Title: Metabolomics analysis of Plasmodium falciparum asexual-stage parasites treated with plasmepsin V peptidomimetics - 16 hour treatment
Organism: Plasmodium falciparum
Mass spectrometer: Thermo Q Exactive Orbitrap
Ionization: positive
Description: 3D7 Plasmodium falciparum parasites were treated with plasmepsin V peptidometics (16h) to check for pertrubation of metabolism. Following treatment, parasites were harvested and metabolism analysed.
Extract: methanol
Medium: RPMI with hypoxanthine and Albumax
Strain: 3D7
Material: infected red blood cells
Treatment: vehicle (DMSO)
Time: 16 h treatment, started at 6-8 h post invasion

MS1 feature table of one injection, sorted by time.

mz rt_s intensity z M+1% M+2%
87.624 315 5.1e4 - - -
131.118 315 4.6e4 - - -
382.904 316 4.1e4 - - -
853.792 317 8.4e4 - - -
128.943 317 8.1e4 - - -
559.855 317 6.5e4 - - -
341.885 317 6.1e4 - - -
250.188 317 5.9e4 - - -
803.683 318 5.9e4 - - -
672.623 318 5.6e4 - - -
447.849 318 4.3e4 - - -
296.051 318 4.1e4 - - -
539.846 318 4.0e4 - - -
341.262 318 3.9e4 - - -
990.755 320 7.6e4 - - -
486.837 321 1.7e5 - - -
801.809 321 7.2e4 - - -
315.300 321 3.9e4 - - -
856.505 321 3.8e4 - - -
128.972 322 7.0e4 - - -
128.937 322 6.5e4 - - -
158.154 322 4.8e4 - - -
791.552 322 4.2e4 - - -
276.914 322 3.6e4 - - -
781.604 323 1.2e5 - - -
579.864 323 9.1e4 - - -
622.612 323 6.0e4 - - -
749.622 323 6.0e4 - - -
236.922 323 5.7e4 - - -
246.169 323 4.9e4 - - -
172.116 323 4.4e4 - - -
381.878 323 4.2e4 - - -
721.594 323 3.6e4 - - -
466.843 323 6.8e4 - - -
128.962 323 6.1e4 - - -
676.545 323 4.0e4 - - -
320.904 323 3.7e4 - - -
472.357 324 4.6e4 - - -
772.577 324 4.3e4 - - -
570.846 325 2.9e5 - - -
